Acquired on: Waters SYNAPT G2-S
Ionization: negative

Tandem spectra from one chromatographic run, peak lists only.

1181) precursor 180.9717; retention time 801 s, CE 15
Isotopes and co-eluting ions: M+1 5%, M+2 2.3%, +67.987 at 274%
m/z: 59.1383 80.1730 87.8832 100.2249
I(rel): 34 17 25 100

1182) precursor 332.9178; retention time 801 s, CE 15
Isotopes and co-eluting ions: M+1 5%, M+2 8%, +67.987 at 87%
m/z: 68.0138 96.9583 112.9858 164.0440 174.9486 179.0478 211.0967 213.0832 225.0745 239.9764 253.1058 269.2078 294.1294 296.0874
I(rel): 19 10 100 23 28 14 22 18 12 16 10 9 9 15

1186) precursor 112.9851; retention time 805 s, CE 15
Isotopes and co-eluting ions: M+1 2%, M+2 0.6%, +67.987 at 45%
m/z: 62.2203 64.5522 75.8011 99.9234
I(rel): 100 34 59 39

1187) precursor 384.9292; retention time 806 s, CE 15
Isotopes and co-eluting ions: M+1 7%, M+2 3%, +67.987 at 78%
m/z: 140.8868 146.9024 146.9573 166.9077 166.9132 174.9556 210.8818 232.8326 233.8257 236.8435 263.8863 277.8340 281.1034 301.7457
I(rel): 42 49 100 41 77 56 30 32 32 36 28 27 48 33

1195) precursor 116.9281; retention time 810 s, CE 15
m/z: 67.0557 99.9271 100.9256 101.0929 116.9280
I(rel): 7 100 13 8 29

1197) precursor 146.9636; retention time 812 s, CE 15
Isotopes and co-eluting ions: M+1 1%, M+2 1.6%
m/z: 63.9071 83.9292 120.9621 132.0060 133.8816
I(rel): 71 79 67 100 96

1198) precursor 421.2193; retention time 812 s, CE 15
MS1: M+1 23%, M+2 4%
m/z: 102.9314 132.9146 149.9086 175.8602 187.9280 199.8529 222.8876 239.9017 244.8132 269.8342 271.8803 297.7782 347.6654 421.2189
I(rel): 20 38 27 27 20 23 26 42 22 20 27 20 22 100

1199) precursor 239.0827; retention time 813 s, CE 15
m/z: 96.9607 101.9299 115.9230 116.0850 116.9192 116.9279 134.8938 150.9129 160.8406 162.8400 192.8473 204.8272 206.8231 207.8237
I(rel): 74 27 18 17 11 19 100 30 19 10 10 11 10 14

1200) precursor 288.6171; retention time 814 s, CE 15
m/z: 96.9619 99.9271 116.9854 127.9214 145.9698 152.8664 156.8945 168.8636 172.8602 178.8854 199.8517 200.8523 225.8512 225.8681
I(rel): 100 48 19 30 19 50 34 36 23 30 81 21 20 24

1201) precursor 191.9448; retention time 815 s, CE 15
m/z: 142.8144 148.8961 150.9112 159.8925
I(rel): 51 49 100 92

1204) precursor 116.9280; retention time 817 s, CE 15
m/z: 83.9323 99.9247 100.0930 100.9247 116.9278
I(rel): 21 68 55 25 100

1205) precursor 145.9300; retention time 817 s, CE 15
m/z: 118.9654
I(rel): 100

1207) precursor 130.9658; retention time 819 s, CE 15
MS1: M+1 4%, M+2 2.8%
m/z: 81.4530
I(rel): 100

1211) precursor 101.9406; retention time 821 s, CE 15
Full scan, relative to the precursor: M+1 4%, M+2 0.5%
m/z: 74.5597
I(rel): 100

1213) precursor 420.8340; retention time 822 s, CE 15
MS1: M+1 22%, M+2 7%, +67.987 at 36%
m/z: 102.9477 130.8882 149.9067 151.8936 151.9237 172.8595 174.8789 204.0250 206.8487 240.8994 249.8380 270.8333 293.8267 294.8336
I(rel): 79 30 50 14 14 15 51 14 100 18 16 20 14 14

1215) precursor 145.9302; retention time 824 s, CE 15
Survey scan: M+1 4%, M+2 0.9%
m/z: 86.0535 91.9346 125.8366 133.9281 136.0767 141.1491 143.0278
I(rel): 71 44 38 35 100 31 52

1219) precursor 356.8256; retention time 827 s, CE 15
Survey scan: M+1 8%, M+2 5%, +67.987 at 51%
m/z: 132.9029 148.9016 150.9153 166.9094 197.9082 203.8232 206.8497 209.8552 221.8353 222.8445 227.8504 227.8814 247.8427 250.8359
I(rel): 20 30 21 16 10 14 100 11 10 46 15 11 10 19

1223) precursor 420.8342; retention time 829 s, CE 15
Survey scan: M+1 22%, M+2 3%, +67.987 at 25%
m/z: 102.9492 130.8879 146.9376 149.9075 151.9225 174.8787 204.8540 206.8464 206.8515 218.8670 239.9020 248.8450 250.8385 262.8577
I(rel): 91 35 56 81 98 100 44 97 68 68 42 39 63 36

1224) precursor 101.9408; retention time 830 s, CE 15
m/z: 99.9208
I(rel): 100

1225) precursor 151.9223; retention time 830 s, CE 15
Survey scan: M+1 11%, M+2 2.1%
m/z: 50.4144
I(rel): 100

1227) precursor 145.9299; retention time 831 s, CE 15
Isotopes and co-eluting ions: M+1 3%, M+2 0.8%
m/z: 58.6484 76.3948 78.7382 92.6873 100.9248 107.9423 113.2459 118.6037 129.3960 136.1628
I(rel): 48 96 66 27 29 37 43 27 30 100

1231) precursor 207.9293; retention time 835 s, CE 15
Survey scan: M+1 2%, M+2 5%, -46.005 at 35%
m/z: 116.9184 147.8911 148.9007
I(rel): 100 48 59

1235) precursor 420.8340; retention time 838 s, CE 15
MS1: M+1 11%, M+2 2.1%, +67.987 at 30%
m/z: 102.9461 103.9556 129.0689 130.8872 146.9387 149.9065 151.9225 174.8782 206.8489 218.8680 222.8436 239.9003 250.8371 263.8527
I(rel): 64 32 28 57 42 81 100 72 80 49 29 66 47 41

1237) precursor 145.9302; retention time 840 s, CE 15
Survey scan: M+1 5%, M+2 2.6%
m/z: 70.2389 75.3465 79.5770
I(rel): 73 100 63

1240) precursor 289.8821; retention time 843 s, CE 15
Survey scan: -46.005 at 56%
m/z: 147.8913 148.8899 170.8901 207.8565 208.8662 209.8595 209.8658 211.8592 211.8719 225.8713 227.8479 227.8811 229.8710 252.0558
I(rel): 40 20 18 100 41 22 26 27 39 27 63 71 39 46

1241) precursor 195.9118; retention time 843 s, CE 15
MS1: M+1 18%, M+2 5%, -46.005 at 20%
m/z: 76.9695 148.8991 150.8957
I(rel): 41 80 100

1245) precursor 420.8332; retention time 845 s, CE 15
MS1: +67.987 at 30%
m/z: 102.9468 102.9518 130.8879 149.9064 150.9129 151.9181 151.9230 152.9214 174.8761 204.8512 206.8492 250.8418 262.8536 358.8600
I(rel): 40 16 22 100 65 28 23 26 78 30 63 20 32 17

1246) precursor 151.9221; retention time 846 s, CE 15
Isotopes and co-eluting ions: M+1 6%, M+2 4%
m/z: 148.8990
I(rel): 100

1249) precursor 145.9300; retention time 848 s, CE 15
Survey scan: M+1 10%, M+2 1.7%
m/z: 55.7429 55.8686 61.1921 72.4137 78.8690 97.4068 106.5330
I(rel): 82 80 40 68 37 40 100

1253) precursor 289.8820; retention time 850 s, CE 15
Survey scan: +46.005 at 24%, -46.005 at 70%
m/z: 127.9213 136.9352 147.8923 171.8952 178.8240 208.8651 209.8722 225.8682 226.8784 227.8466 227.8735 228.0326 229.8703 229.8795
I(rel): 37 24 37 66 32 52 94 90 37 100 31 45 31 26

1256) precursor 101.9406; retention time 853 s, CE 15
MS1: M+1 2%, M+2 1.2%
m/z: 70.2033
I(rel): 100

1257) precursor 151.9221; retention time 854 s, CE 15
m/z: 133.9079
I(rel): 100

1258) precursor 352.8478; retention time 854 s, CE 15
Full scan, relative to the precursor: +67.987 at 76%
m/z: 129.9347 130.8897 131.8940 132.9043 149.9074 149.9599 150.9132 151.9218 151.9276 174.8795 176.9275 203.9384 206.8495 239.8990
I(rel): 13 40 24 16 100 12 22 64 25 16 16 17 18 18

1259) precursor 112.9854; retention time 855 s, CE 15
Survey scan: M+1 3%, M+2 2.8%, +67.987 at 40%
m/z: 91.4427
I(rel): 100

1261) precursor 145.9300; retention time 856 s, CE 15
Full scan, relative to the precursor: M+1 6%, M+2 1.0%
m/z: 85.1072 103.0452 118.9645 143.8894
I(rel): 50 42 74 100

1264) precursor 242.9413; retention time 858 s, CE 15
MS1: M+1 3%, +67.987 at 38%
m/z: 86.9754 102.9699 130.9619 146.9582 151.8958 152.9220 153.9142 164.8970 207.8571 208.8651 226.8646
I(rel): 24 17 29 34 13 32 15 12 19 100 15

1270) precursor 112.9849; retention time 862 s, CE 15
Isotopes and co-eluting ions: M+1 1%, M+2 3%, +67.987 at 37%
m/z: 99.9227 99.9282 101.9234
I(rel): 13 100 42

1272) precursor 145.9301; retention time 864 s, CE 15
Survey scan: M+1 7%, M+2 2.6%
m/z: 60.0076 60.0327 95.6279
I(rel): 100 84 95

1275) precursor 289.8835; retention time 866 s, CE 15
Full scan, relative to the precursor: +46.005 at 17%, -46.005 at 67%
m/z: 147.8927 155.9516 163.0131 207.8552 209.8715 225.8707 226.8293 226.8703 227.8556 227.8836 243.8563 245.8466 245.8553 247.8636
I(rel): 65 33 41 68 95 38 25 18 100 19 25 22 43 39

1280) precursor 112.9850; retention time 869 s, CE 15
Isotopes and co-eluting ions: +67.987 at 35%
m/z: 63.9095 65.0324
I(rel): 100 95

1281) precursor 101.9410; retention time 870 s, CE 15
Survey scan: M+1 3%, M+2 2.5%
m/z: 62.1317
I(rel): 100

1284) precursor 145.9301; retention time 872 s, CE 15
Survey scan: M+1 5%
m/z: 56.4734 78.1875 78.8403 84.3040 88.4784 108.2310 108.2910 139.5045
I(rel): 52 69 45 38 100 54 36 69

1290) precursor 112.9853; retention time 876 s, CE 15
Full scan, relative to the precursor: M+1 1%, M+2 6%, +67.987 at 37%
m/z: 59.8346 73.7088 99.9226 99.9270
I(rel): 100 50 62 82

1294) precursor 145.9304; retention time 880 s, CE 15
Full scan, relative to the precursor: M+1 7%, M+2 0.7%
m/z: 52.1405 54.3286 62.2238 67.4506 75.2320 82.4985 133.4912 139.7112
I(rel): 20 33 38 41 23 100 34 41

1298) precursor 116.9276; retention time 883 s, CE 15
m/z: 99.9264
I(rel): 100

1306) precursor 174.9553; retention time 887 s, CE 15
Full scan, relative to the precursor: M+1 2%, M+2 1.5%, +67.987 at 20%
m/z: 95.9146 130.9673 135.9273 146.9607
I(rel): 100 57 34 77

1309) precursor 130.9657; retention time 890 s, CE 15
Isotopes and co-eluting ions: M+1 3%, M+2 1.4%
m/z: 109.9955
I(rel): 100

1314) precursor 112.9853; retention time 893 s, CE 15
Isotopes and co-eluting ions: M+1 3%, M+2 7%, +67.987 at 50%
m/z: 112.0537
I(rel): 100

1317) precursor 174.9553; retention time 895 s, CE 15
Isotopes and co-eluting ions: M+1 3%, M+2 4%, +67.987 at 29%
m/z: 93.0751 107.0392 130.9709 131.9688 159.8922 172.1836
I(rel): 60 60 63 100 73 90

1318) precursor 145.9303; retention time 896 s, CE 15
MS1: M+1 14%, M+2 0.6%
m/z: 80.0250 99.9275
I(rel): 68 100

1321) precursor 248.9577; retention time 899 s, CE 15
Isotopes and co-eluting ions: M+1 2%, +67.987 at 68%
m/z: 84.3653 94.3192 138.9244 180.9118 205.1352
I(rel): 35 31 37 100 32

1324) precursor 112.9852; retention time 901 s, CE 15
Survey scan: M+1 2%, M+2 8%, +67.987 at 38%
m/z: 98.0065
I(rel): 100
